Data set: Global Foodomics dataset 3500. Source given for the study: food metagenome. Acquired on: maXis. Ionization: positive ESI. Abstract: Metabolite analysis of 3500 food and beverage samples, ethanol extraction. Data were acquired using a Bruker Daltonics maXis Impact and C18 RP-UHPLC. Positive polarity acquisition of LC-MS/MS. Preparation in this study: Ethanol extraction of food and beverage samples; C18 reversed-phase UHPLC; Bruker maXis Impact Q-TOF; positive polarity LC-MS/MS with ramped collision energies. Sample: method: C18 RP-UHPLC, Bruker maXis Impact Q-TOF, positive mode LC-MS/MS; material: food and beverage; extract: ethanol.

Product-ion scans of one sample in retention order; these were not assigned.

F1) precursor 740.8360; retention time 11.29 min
```
184.0743:100.0
185.0762:7.0
186.1220:4.8
195.0072:6.6
279.2682:4.9
306.2800:5.2
313.2808:9.6
433.2313:27.4
434.2396:10.3
737.5060:7.3
737.5755:7.4
738.5100:8.2
740.8322:78.5
```

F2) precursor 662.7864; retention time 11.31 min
```
621.4177:4.4
660.5296:7.7
662.7829:100.0
```

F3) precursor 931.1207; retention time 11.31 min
```
87.0443:5.4
117.0895:3.4
200.1186:3.4
203.1289:3.9
261.1725:3.3
359.2047:3.3
417.2478:6.8
505.3334:3.2
591.3685:4.5
621.4265:4.1
649.4172:4.0
707.4620:6.4
708.4513:3.2
765.4868:4.3
823.5521:3.1
928.6633:3.8
929.1328:4.1
931.1266:100.0
```

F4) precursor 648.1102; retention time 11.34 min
```
264.2691:7.4
265.1806:4.2
265.2737:4.6
389.2541:4.4
409.2678:4.3
438.2978:4.2
447.2878:5.0
467.3176:4.2
496.3355:4.6
505.3312:4.6
563.3768:5.0
621.4233:4.8
622.4307:4.3
645.4830:6.3
645.5142:8.7
648.1072:100.0
```

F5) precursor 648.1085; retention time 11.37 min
```
99.0761:2.2
115.0762:2.4
117.0928:2.7
186.1237:2.8
264.2716:8.1
282.2776:3.5
331.2137:2.6
380.2469:4.0
380.7449:2.4
389.2556:3.4
409.2797:2.2
438.2993:4.4
447.2928:4.8
467.3095:2.4
505.3400:5.3
538.4850:2.8
563.3805:5.2
621.4098:3.6
645.5029:3.2
646.5270:2.9
648.1096:100.0
```

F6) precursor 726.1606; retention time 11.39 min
```
146.9868:6.1
184.0770:16.7
313.1966:7.1
337.2792:5.4
359.2565:12.6
438.2878:8.3
447.2916:5.7
467.3197:8.3
497.3407:9.3
578.5201:5.9
621.4214:7.8
685.4459:10.0
722.4843:5.7
726.1596:100.0
```

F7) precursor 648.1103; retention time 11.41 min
```
117.0939:2.5
233.1742:1.6
264.2699:6.5
273.1881:1.8
313.2043:2.2
337.1058:2.2
342.2200:1.9
355.2843:1.9
369.2928:1.6
380.2552:4.6
389.2567:3.6
409.2711:4.4
409.7784:1.8
438.2924:3.6
438.7968:2.9
447.2876:3.7
467.3100:3.7
467.8232:2.2
496.3382:1.8
496.8242:1.6
505.3344:2.4
525.3508:3.2
537.4865:2.3
563.3785:3.0
621.4207:5.3
622.4288:2.3
646.5472:2.1
648.1086:100.0
```

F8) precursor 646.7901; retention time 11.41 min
```
117.0915:58.9
157.1007:37.9
186.1242:89.3
264.2713:71.1
313.2025:56.1
342.2248:35.0
342.7205:41.4
369.2979:35.0
380.2499:59.6
389.2520:42.8
390.2574:43.9
409.2698:58.9
409.7704:31.1
438.2911:80.4
438.7899:34.3
447.2959:100.0
467.3107:60.0
467.8142:52.1
496.3274:54.3
505.3379:73.2
506.3409:37.5
525.3512:33.2
537.4871:50.3
538.5013:30.7
563.3834:41.8
621.4153:48.6
643.4423:40.4
643.7749:48.9
```

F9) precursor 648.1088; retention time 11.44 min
```
117.0910:2.2
157.1091:1.5
175.1358:1.9
186.1250:1.3
264.2706:5.4
313.1944:1.3
369.3050:1.8
380.2479:3.8
389.2503:2.9
397.3319:1.8
405.3173:1.5
409.2719:4.7
438.2898:4.1
438.7910:2.5
447.2955:3.3
448.2998:1.8
467.3062:2.2
467.8186:2.8
496.8378:1.5
505.3380:4.7
525.3575:1.9
537.4870:1.6
559.4741:1.9
563.3829:3.4
621.4294:2.7
640.4266:1.5
645.5403:3.0
648.1093:100.0
```

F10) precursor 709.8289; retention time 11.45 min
```
184.0741:100.0
405.2559:31.8
475.3066:25.5
621.4224:23.9
645.5436:50.3
647.5219:26.0
706.8173:26.4
707.1495:26.7
707.4747:34.8
```

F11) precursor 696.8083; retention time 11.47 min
```
453.2947:6.1
696.8088:100.0
```

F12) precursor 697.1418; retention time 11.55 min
```
696.7133:5.6
696.8111:94.6
697.0475:4.3
697.1412:100.0
697.4775:84.1
```

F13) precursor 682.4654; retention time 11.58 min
```
380.2537:3.8
679.4639:6.3
679.4939:5.7
682.4667:100.0
```

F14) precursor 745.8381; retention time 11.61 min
```
184.0734:100.0
185.0799:8.0
701.4473:4.8
743.5447:6.2
745.8430:77.4
```

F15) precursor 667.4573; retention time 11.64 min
```
371.2408:2.9
389.2448:2.9
409.2690:5.7
505.3377:3.7
621.4225:3.3
622.0383:4.1
667.4532:100.0
```

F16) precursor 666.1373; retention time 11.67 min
```
157.1047:59.4
313.2008:84.1
331.2109:48.2
342.2237:77.6
380.2545:47.7
389.2530:61.2
409.2670:100.0
447.2947:83.5
467.3074:87.1
496.3319:47.7
505.3387:84.7
525.3558:65.3
563.3793:70.0
621.4172:60.0
622.0370:51.2
662.7748:71.2
663.4661:52.9
663.7903:48.2
```

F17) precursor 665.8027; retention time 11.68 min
```
99.0787:40.0
186.1240:42.6
351.2245:51.1
371.2435:53.2
409.2702:88.4
447.2938:95.3
467.3118:55.8
505.3403:100.0
525.3463:47.4
563.3796:62.6
612.4314:43.2
621.4120:89.5
622.4306:54.2
651.7729:40.0
662.7925:48.4
663.4519:41.1
```

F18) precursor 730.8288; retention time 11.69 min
```
184.0769:31.4
727.4634:11.8
728.4637:8.7
730.8292:100.0
```

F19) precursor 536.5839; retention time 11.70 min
```
264.2720:16.8
265.2701:3.2
282.2765:7.9
283.2893:2.6
284.2962:7.0
299.3116:2.4
536.5797:100.0
```

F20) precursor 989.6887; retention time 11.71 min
```
99.0801:2.2
157.1207:2.8
175.1349:3.0
186.1275:3.3
429.2828:2.3
447.2853:2.5
475.2976:2.9
505.3406:2.4
533.3318:2.7
621.4219:4.7
650.4183:2.7
795.5403:4.3
796.5449:2.8
823.5463:2.8
853.5845:3.6
986.1803:3.4
987.2032:4.9
989.6830:100.0
```

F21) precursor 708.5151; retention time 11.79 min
```
184.0733:3.4
439.2050:9.6
440.2114:4.3
495.2687:64.8
496.2713:22.2
497.2797:3.2
551.3318:95.4
552.3343:32.4
553.3386:4.7
607.3950:100.0
608.3977:43.8
609.3994:9.8
663.4575:94.6
664.4601:51.8
665.4622:6.6
708.5116:25.9
```

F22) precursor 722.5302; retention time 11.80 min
```
60.0841:2.8
495.2678:11.5
496.2701:3.9
551.3322:19.0
552.3351:6.3
607.3950:18.3
608.3992:8.5
609.3963:2.6
663.4553:16.2
664.4584:7.5
665.4670:2.2
685.4387:100.0
686.4428:30.2
```

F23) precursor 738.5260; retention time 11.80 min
```
72.0829:3.6
76.0773:100.0
184.0762:11.6
313.2727:3.8
433.2350:7.7
495.2718:3.5
496.2797:3.2
551.3342:11.6
552.3377:3.5
607.3898:9.8
608.3900:5.7
663.4523:11.4
664.4537:4.9
735.4858:3.3
736.4644:3.7
```

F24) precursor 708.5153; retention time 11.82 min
```
439.2056:11.2
440.2110:3.8
495.2690:72.2
496.2726:23.9
497.2749:4.1
551.3318:93.6
552.3358:35.6
553.3398:6.2
607.3937:100.0
608.3976:46.0
609.3987:8.9
663.4570:88.7
664.4601:43.5
665.4639:8.0
708.5134:21.3
```

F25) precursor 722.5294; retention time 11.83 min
```
60.0836:5.2
439.2072:3.0
495.2691:13.7
496.2743:5.4
551.3320:19.8
552.3357:8.2
607.3943:19.1
608.3962:9.5
663.4572:13.0
664.4580:6.9
685.4386:100.0
686.4420:28.9
687.4427:2.9
```

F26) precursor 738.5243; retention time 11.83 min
```
72.0835:6.2
74.0625:4.2
76.0771:100.0
77.0799:8.1
184.0762:15.4
433.2368:7.5
551.3369:5.6
607.3961:10.6
608.4068:4.0
609.3911:4.1
663.4374:7.9
664.4498:6.3
735.4477:5.7
```

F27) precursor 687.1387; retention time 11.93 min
```
591.3708:6.1
621.4228:5.0
685.4382:55.9
687.1369:100.0
```

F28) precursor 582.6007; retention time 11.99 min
```
281.2963:18.9
282.2819:100.0
283.2844:27.2
299.3082:55.6
300.3114:13.5
537.5374:27.2
538.5392:10.7
539.5533:3.6
579.3531:4.3
580.3479:2.5
```

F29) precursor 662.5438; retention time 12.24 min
```
383.3132:29.4
405.3023:11.4
433.3308:15.4
467.4039:10.4
662.5396:100.0
```

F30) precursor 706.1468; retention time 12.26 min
```
495.2699:7.0
703.5472:17.6
704.5626:7.0
706.1488:100.0
```

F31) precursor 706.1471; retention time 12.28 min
```
133.0868:5.4
184.0751:6.6
351.2276:5.7
447.3045:6.3
467.3116:6.0
467.8105:5.1
495.2622:5.6
505.3356:5.2
607.3937:6.8
679.4654:9.2
703.5478:6.8
706.1525:100.0
```

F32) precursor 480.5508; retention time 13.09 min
```
228.2345:4.4
256.2696:3.7
478.5385:2.4
480.5482:100.0
```
